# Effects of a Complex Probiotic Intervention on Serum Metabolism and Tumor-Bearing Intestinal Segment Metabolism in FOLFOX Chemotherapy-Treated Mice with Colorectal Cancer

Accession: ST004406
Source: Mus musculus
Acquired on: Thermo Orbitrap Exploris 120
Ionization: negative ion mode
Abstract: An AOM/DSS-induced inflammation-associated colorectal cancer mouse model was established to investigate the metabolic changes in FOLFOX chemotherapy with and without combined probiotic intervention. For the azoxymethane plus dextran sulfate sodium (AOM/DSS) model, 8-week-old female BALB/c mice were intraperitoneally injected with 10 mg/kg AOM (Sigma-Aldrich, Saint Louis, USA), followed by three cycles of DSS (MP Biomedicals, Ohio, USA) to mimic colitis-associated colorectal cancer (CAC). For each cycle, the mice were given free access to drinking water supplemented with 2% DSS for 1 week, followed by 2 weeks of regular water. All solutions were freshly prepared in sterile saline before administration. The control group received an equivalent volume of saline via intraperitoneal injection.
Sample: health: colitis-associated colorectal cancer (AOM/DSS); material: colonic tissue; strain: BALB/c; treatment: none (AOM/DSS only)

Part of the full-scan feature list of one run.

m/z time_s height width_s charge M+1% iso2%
346.161 154 2.6e5 6 - - -
435.250 154 2.5e5 5 - - -
398.165 154 1.9e5 3 - - -
308.109 154 1.8e5 4 - - -
144.030 154 1.4e6 15 - - -
103.003 154 1.2e6 8 - - -
126.019 154 1.0e6 17 - - -
247.165 154 3.9e5 4 - - -
102.056 154 2.5e5 4 - - -
119.034 155 1.8e6 13 1 4 -
344.134 155 1.1e6 5 1 18 -
335.142 155 4.1e5 3 - - -
342.118 155 3.9e5 3 1 23 -
427.171 155 3.5e5 3 - - -
146.045 155 3.0e5 6 - - -
155.020 156 1.4e6 5 1 5 -
327.191 156 8.4e5 3 - - -
363.191 156 7.5e5 3 - - -
310.113 156 5.6e5 2 - - -
353.192 156 5.5e5 3 - - -
354.195 156 4.0e5 3 - - -
296.226 156 3.9e5 3 - - -
330.166 156 3.8e5 5 - - -
113.024 156 3.7e5 8 - - -
352.123 156 2.9e5 3 - - -
100.040 156 2.4e5 5 - - -
159.029 156 2.2e5 5 - - -
366.202 156 2.1e5 3 - - -
374.167 156 2.1e5 3 - - -
179.055 156 2.2e6 5 1 8 -
296.181 156 2.0e6 3 1 10 8
244.082 156 1.5e6 5 1 11 -
188.082 156 1.4e6 4 1 9 -
323.217 156 1.1e6 2 - - -
262.092 156 1.1e6 5 1 11 -
208.118 156 1.0e6 4 - - -
398.264 156 1.0e6 3 1 20 -
308.134 156 1.0e6 3 - - -
393.186 156 9.7e5 3 1 14 -
209.066 156 9.3e5 5 1 7 -
99.008 156 7.0e5 32 - - -
225.108 156 5.9e5 5 - - -
190.035 156 5.7e5 6 - - -
304.103 156 5.6e5 3 - - -
177.040 156 5.3e5 11 - - -
251.124 156 5.2e5 3 - - -
321.129 156 4.6e5 3 - - -
367.299 156 3.8e5 3 - - -
322.113 156 3.7e5 4 - - -
233.113 156 3.5e5 3 - - -
252.144 156 3.4e5 3 - - -
548.374 156 3.2e5 3 - - -
278.123 156 2.5e5 3 - - -
268.121 156 2.5e5 3 - - -
307.150 156 2.3e5 3 - - -
304.150 156 2.0e5 3 - - -
221.066 156 1.9e5 19 - - -
323.144 156 1.8e5 3 - - -
279.192 156 1.8e5 3 - - -
198.089 156 1.7e5 5 - - -
227.139 157 1.4e6 5 1 12 -
278.087 157 1.1e6 6 1 11 -
130.082 157 7.1e5 4 - - -
283.163 157 6.3e5 3 - - -
340.160 157 4.7e5 3 - - -
258.145 157 4.6e5 3 - - -
323.117 157 4.1e5 3 - - -
299.136 157 3.3e5 3 - - -
226.074 157 2.9e5 3 - - -
215.064 157 2.8e5 3 - - -
231.098 157 2.7e5 5 - - -
619.448 157 2.2e5 3 - - -
130.078 157 2.2e5 3 - - -
409.234 157 2.2e5 6 - - -
181.047 158 1.3e6 9 1 6 -
288.075 158 1.0e6 5 - - -
139.026 158 9.7e5 5 - - -
74.024 158 7.9e5 3 - - -
154.036 158 7.2e5 13 - - -
149.045 158 5.1e5 5 - - -
260.077 158 4.4e5 6 - - -
304.095 158 3.9e5 2 - - -
419.174 158 3.2e5 3 - - -
343.171 158 2.9e5 3 - - -
288.155 158 2.5e5 10 - - -
359.149 158 2.3e5 3 - - -
143.034 158 2.0e5 7 - - -
188.092 158 2.0e5 3 - - -
423.273 158 1.7e5 5 - - -
183.028 158 1.7e5 5 - - -
272.124 158 4.3e5 3 - - -
367.104 158 3.5e5 4 - - -
348.126 158 2.9e5 5 - - -
468.169 158 2.9e5 3 - - -
273.100 158 2.4e5 6 - - -
395.255 158 2.3e5 5 - - -
274.095 158 2.2e5 5 - - -
176.056 158 1.9e5 5 - - -
228.083 159 7.1e5 7 - - -
142.050 159 3.3e5 5 - - -
252.062 159 2.4e5 7 - - -
305.017 159 2.1e5 4 - - -
397.114 159 2.0e5 5 - - -
216.123 159 2.0e5 3 - - -
96.020 159 1.9e5 6 - - -
370.077 159 1.7e5 5 - - -
235.075 160 7.4e5 3 - - -
172.061 160 5.7e5 5 - - -
301.129 160 4.4e5 3 - - -
292.129 160 3.3e5 3 - - -
191.045 160 3.0e5 3 - - -
142.020 160 2.6e5 17 - - -
354.101 160 2.6e5 5 - - -
226.057 160 1.9e5 3 - - -
187.108 160 1.9e6 3 - - -
283.077 160 1.4e6 7 - - -
283.028 160 4.9e5 9 1 18 -
143.991 160 3.7e5 8 - - -
253.092 160 1.9e5 5 - - -
99.006 160 1.8e5 9 - - -
156.990 161 1.7e6 33 - - -
487.235 161 7.7e5 4 1 26 -
219.977 161 6.5e5 8 - - -
299.005 161 4.2e5 8 - - -
245.096 161 1.9e5 3 - - -
130.051 162 1.2e6 3 - - -
181.071 162 1.1e6 5 - - -
251.103 162 4.3e5 3 - - -
259.069 162 3.0e5 3 - - -
403.182 162 2.1e5 3 - - -
272.061 162 1.6e6 5 1 23 -
299.072 162 5.9e5 5 - - -
311.163 162 3.7e5 3 - - -
661.274 162 3.7e5 2 - - -
368.126 162 3.1e5 3 - - -
318.166 162 3.1e5 5 - - -
267.009 162 2.2e5 8 - - -
276.065 162 2.1e5 10 - - -
314.138 162 2.1e5 3 - - -
298.069 162 1.8e5 7 - - -
358.116 162 1.8e5 3 - - -
245.042 162 1.8e5 6 - - -
337.122 162 1.7e5 4 - - -
290.054 163 2.2e6 5 1 18 17
230.046 163 2.0e6 3 1 8 4
306.032 163 1.7e6 5 1 9 4
236.004 163 1.6e6 7 1 7 -
226.082 163 9.8e5 5 1 9 -
233.021 163 9.5e5 4 - - -
226.996 163 8.4e5 6 - - -
379.084 163 8.2e5 3 1 25 22
319.076 163 7.4e5 3 - - -
253.030 163 6.8e5 7 1 12 -
246.020 163 6.6e5 4 - - -
261.108 163 5.6e5 3 - - -
372.057 163 5.2e5 5 1 24 18
308.055 163 5.0e5 7 1 11 -
244.043 163 4.9e5 6 - - -
227.067 163 4.7e5 7 - - -
388.033 163 4.6e5 5 1 17 17
293.029 163 4.1e5 4 1 21 18
395.062 163 4.0e5 3 - - -
314.064 163 3.6e5 6 - - -
330.122 163 3.6e5 4 - - -
335.049 163 3.6e5 2 - - -
278.114 163 3.3e5 3 - - -
369.119 163 3.3e5 4 - - -
88.004 163 3.3e5 21 - - -
259.012 163 3.2e5 5 - - -
340.070 163 3.1e5 3 - - -
309.006 163 3.0e5 4 - - -
100.040 163 2.9e5 3 - - -
477.063 163 2.6e5 3 - - -
228.993 163 2.5e5 6 - - -
135.970 163 2.5e5 8 - - -
461.087 163 2.4e5 3 - - -
443.114 163 2.3e5 5 - - -
261.054 163 2.3e5 10 - - -
321.050 163 1.9e5 5 - - -
284.061 163 1.8e5 6 - - -
248.994 163 1.8e5 3 - - -
212.067 163 1.8e5 8 - - -
312.049 163 1.7e5 4 - - -
211.001 164 1.2e6 4 1 5 -
215.032 164 8.6e5 4 - - -
367.104 164 5.2e5 3 - - -
239.076 164 4.5e5 13 - - -
343.099 164 1.9e5 5 - - -
277.216 164 1.8e5 94 - - -
321.141 164 1.8e5 3 - - -
173.093 164 1.6e6 3 - - -
309.111 164 1.1e6 3 - - -
244.066 164 7.3e5 6 - - -
234.975 164 2.6e5 15 - - -
365.130 164 2.3e5 3 - - -
162.939 164 1.9e5 7 - - -
267.098 165 6.1e5 3 - - -
203.999 165 3.8e5 7 - - -
359.013 165 3.4e5 7 - - -
174.992 165 1.9e5 8 - - -
